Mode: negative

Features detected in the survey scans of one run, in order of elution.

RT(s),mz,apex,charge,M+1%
701,173.929,5.6e0,-,-
702,101.936,1.9e1,-,-
702,127.943,6.1e0,-,-
702,118.902,5.1e0,-,-
702,198.876,9.1e0,-,-
703,103.924,1.4e1,-,-
703,126.930,6.1e0,-,-
703,134.899,1.8e1,-,-
704,137.011,3.1e1,-,-
704,217.869,9.4e0,-,-
704,128.931,6.1e0,-,-
704,144.927,3.9e1,-,-
704,197.867,7.1e0,-,-
704,123.914,5.9e0,-,-
705,125.930,3.1e1,-,-
705,265.157,2.4e1,-,-
705,118.935,1.4e1,-,-
705,216.860,1.4e1,-,-
705,169.880,6.1e0,-,-
706,146.944,1.9e1,-,-
706,118.928,1.8e1,-,-
706,155.882,6.1e0,-,-
706,274.798,6.1e0,-,-
707,110.954,6.3e0,-,-
707,501.156,6.1e0,-,-
707,344.869,5.2e0,-,-
707,114.940,2.2e1,-,-
707,136.898,1.2e1,-,-
708,368.982,9.1e0,-,-
708,287.788,8.4e0,-,-
708,123.902,6.1e0,-,-
708,143.991,6.1e0,-,-
709,162.989,1.8e1,-,-
710,265.154,3.0e1,-,-
710,199.861,3.0e1,-,-
710,485.286,2.2e1,1,36
710,200.862,1.3e1,-,-
710,189.869,1.0e1,-,-
710,171.880,6.1e0,-,-
711,136.895,7.3e0,-,-
711,129.942,5.1e0,-,-
712,178.984,1.2e1,-,-
712,187.979,6.5e0,-,-
712,144.925,4.0e1,-,-
712,198.872,9.1e0,-,-
713,173.880,1.4e1,-,-
714,265.157,3.0e1,-,-
714,145.933,1.9e1,-,-
715,117.931,3.8e1,-,-
715,184.879,5.1e0,-,-
715,102.951,2.9e1,-,-
715,218.872,6.1e0,-,-
716,187.984,6.1e0,-,-
717,146.942,1.7e1,-,-
717,128.938,6.1e0,-,-
718,125.933,4.2e1,-,-
718,112.991,9.1e0,-,-
718,622.439,6.1e0,-,-
719,134.902,2.3e1,-,-
719,103.922,1.2e1,-,-
719,136.899,1.0e1,-,-
720,102.953,2.0e1,-,-
721,144.931,3.1e1,-,-
721,146.936,1.4e1,-,-
721,154.952,5.5e0,-,-
722,206.981,2.4e1,-,-
722,184.872,5.1e0,-,-
722,117.932,3.9e1,-,-
722,172.857,9.4e0,-,-
722,201.864,7.1e0,-,-
723,113.930,9.1e0,-,-
723,134.994,9.1e0,-,-
723,119.001,7.3e0,-,-
723,102.949,2.4e1,-,-
723,217.860,9.1e0,-,-
724,162.989,1.4e1,-,-
724,114.942,2.3e1,-,-
724,174.875,2.2e1,-,-
724,126.935,1.2e1,-,-
725,146.940,1.3e1,-,-
725,127.938,1.0e1,-,-
726,146.949,1.3e1,-,-
726,154.940,7.1e0,-,-
726,134.986,9.7e0,-,-
727,172.871,1.2e1,-,-
728,178.984,1.7e1,-,-
728,145.940,1.5e1,-,-
728,187.851,6.1e0,-,-
729,144.925,3.0e1,-,-
729,134.900,2.2e1,-,-
729,174.878,1.6e1,-,-
729,125.880,7.1e0,-,-
729,187.977,5.1e0,-,-
730,171.940,7.1e0,-,-
730,118.934,1.6e1,-,-
731,206.980,2.5e1,-,-
731,272.796,1.4e1,-,-
731,173.878,1.4e1,-,-
731,198.868,9.9e0,-,-
732,485.290,2.2e1,-,-
